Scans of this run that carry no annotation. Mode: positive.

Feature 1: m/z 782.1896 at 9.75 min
strong (>30%): 184.0538 782.1926
medium (5-30%): 778.6694 779.5246 779.6182 779.6636 780.5295 780.6398
weak (<5%): 86.0639 97.0683 111.0880 123.0158 137.1052 146.9558 161.1106 165.0685 181.0609 196.0567 229.1767 255.2011 261.1368 279.1111 299.0615 355.1805 357.0550 371.1642 373.1914 377.2176 405.2477 409.3821 423.2165 437.1855 447.2791 639.5325 640.5380 739.5753

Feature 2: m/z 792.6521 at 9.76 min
strong (>30%): 184.0525
medium (5-30%): 128.1162 792.6515
weak (<5%): 185.0553 594.5314

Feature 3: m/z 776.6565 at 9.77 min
strong (>30%): 184.0525 773.5740 774.5808 776.6590
medium (5-30%): 135.0907 147.0932 161.1109 185.0578 189.1475 223.0419 299.0471 305.1990 311.2653 355.0623 365.1848 371.1752 639.5334 731.4986 758.6418
weak (<5%): 109.0702 165.0690 175.1255 224.1875 228.1805 251.1062 284.9988 293.2743 357.0542 359.0194 366.1848 383.3536 409.3705 429.0822 714.5917 721.5220 733.5258

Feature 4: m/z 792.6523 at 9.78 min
strong (>30%): 184.0528
medium (5-30%): 128.1164 792.6516
weak (<5%): 789.6153

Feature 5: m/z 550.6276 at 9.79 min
strong (>30%): 550.6274
weak (<5%): 123.0121 123.0523 151.0878 159.0922 181.0606 223.0721 237.0882 239.2208 263.1140 267.1032 268.2879 269.2910 277.1276 291.1042 295.1393 296.3173 297.3180 298.3330 307.1402 313.1654 323.1362 323.1740 339.1397 351.2078 419.1949 427.2028 491.2603 491.2888 534.5630 534.5969 535.5583 547.4281 548.3792 548.4311 548.5042

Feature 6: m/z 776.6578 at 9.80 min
strong (>30%): 184.0516 773.5721 774.5700 776.6577
medium (5-30%): 97.0704 120.9383 185.0581 251.1076 299.0457 305.2055 355.0589 365.1858 409.3719 731.5061 733.5062
weak (<5%): 95.0523 137.0315 163.9856 167.0620 181.0623 187.1262 197.0581 209.0585 229.1818 285.0006 347.2451 355.1791 359.0167 366.1912 371.0922 463.2173 639.5490 732.5089 734.5278 758.6465 772.5984

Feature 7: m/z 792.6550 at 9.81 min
strong (>30%): 184.0527
medium (5-30%): 128.1159 792.6542
weak (<5%): 594.5202 789.5736 790.6683

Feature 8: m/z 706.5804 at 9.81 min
strong (>30%): 422.2991 706.5773
medium (5-30%): 313.2650 321.1553 358.2976 423.3072 642.5781 643.5797 703.5471 704.5444
weak (<5%): 153.0277 165.0917 195.0442 195.0779 197.0574 215.1628 261.0905 277.1623 300.1445 322.1562 359.2970 360.2841 424.3052 573.4830 607.3903 644.5783 645.5156 663.4498 703.3877 704.4522

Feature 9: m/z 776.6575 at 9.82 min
strong (>30%): 184.0516 773.5728 774.5695 776.6557
medium (5-30%): 95.0541 97.0706 123.0118 161.1085 167.0453 251.1099 305.2007 355.0640 365.1848 366.1888 731.4990 759.6561
weak (<5%): 83.0520 121.0756 185.0524 201.1405 221.0639 228.1797 255.1988 297.2457 299.0476 309.1211 311.2625 347.2467 355.2104 409.3722 429.0821 437.1959 462.2764 639.5377 713.5931 733.5061

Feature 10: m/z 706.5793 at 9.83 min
strong (>30%): 422.3008 706.5792
medium (5-30%): 313.2620 321.1606 358.3003 359.2967 423.3052 642.5772 643.5858 703.5434 704.5538
weak (<5%): 123.0120 136.0463 147.0928 184.0543 220.1477 251.0726 267.0986 284.8028 293.1234 295.1416 300.1491 314.2647 322.1605 360.3065 383.3612 424.3013 439.2169 447.3042 495.2632 613.5652 644.5705 663.4625 703.4077 703.4634 704.7994

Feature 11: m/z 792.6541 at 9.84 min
strong (>30%): 184.0525
medium (5-30%): 128.1154 594.5239 792.6534
weak (<5%): 731.4982 789.5551 789.6162 790.5822

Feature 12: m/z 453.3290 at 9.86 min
strong (>30%): 187.0167
medium (5-30%): 123.0140 188.0201 221.0965 451.2089 451.2606 453.3262
weak (<5%): 165.0287 177.0686 179.0457 191.0491 193.0646 205.0296 209.0613 223.0774 237.0916 295.1015 391.2084

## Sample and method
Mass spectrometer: maXis
Method: C18 reverse phase, ESI positive, maXis
Run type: blank
Study: Sarcophyton coral samples from Palau
Tags: coral
MassIVE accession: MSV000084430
